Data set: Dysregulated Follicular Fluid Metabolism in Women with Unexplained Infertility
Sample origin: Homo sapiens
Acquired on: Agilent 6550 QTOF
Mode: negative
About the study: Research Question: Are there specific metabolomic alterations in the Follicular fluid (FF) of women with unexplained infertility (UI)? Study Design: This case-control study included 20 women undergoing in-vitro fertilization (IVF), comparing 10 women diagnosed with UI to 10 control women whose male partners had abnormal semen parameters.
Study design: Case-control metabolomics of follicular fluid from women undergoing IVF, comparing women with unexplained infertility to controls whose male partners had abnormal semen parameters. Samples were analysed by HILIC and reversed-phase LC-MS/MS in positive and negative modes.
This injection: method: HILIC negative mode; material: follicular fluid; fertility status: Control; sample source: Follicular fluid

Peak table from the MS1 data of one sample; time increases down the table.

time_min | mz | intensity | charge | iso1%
1.37 | 878.5005 | 8.2e3 | 1 | 49
1.37 | 297.2362 | 5.6e3 | - | -
1.37 | 876.4818 | 5.6e3 | 1 | 51
1.37 | 653.2879 | 4.3e3 | - | -
1.37 | 866.4506 | 3.6e3 | - | -
1.46 | 293.1716 | 1.7e4 | - | -
1.46 | 309.1668 | 9.9e3 | - | -
1.46 | 843.5998 | 7.5e3 | - | -
1.46 | 353.1933 | 6.0e3 | - | -
1.46 | 239.0616 | 5.6e3 | - | -
1.46 | 855.6432 | 5.5e3 | 1 | 61
1.46 | 829.6281 | 3.6e3 | - | -
1.46 | 837.5738 | 3.2e3 | - | -
1.51 | 847.6272 | 7.5e4 | 1 | 48
1.51 | 265.1416 | 6.0e4 | 1 | 12
1.51 | 845.6111 | 5.4e4 | 1 | 53
1.51 | 819.5996 | 3.2e4 | - | -
1.51 | 821.6082 | 2.8e4 | - | -
1.51 | 750.5295 | 2.1e4 | 1 | 50
1.51 | 748.5186 | 2.0e4 | 1 | 49
1.51 | 722.4998 | 1.5e4 | 1 | 69
1.51 | 763.5372 | 1.5e4 | - | -
1.51 | 310.8308 | 1.0e4 | - | -
1.51 | 833.6114 | 8.8e3 | 1 | 57
1.51 | 791.5616 | 8.6e3 | - | -
1.51 | 857.6545 | 6.2e3 | - | -
1.51 | 774.5305 | 6.1e3 | 1 | 52
1.51 | 797.6367 | 5.6e3 | 1 | 52
1.51 | 308.8330 | 5.4e3 | - | -
1.51 | 211.0196 | 4.8e3 | - | -
1.51 | 312.8291 | 4.7e3 | - | -
1.51 | 762.4989 | 4.1e3 | - | -
1.51 | 345.2355 | 4.0e3 | - | -
1.51 | 333.1078 | 3.5e3 | - | -
1.51 | 689.5390 | 3.5e3 | - | -
1.51 | 769.6066 | 3.4e3 | 1 | 55
1.51 | 905.5763 | 3.4e3 | - | -
1.51 | 796.6244 | 3.1e3 | - | -
1.51 | 343.2194 | 2.8e3 | - | -
1.51 | 266.8821 | 2.6e3 | - | -
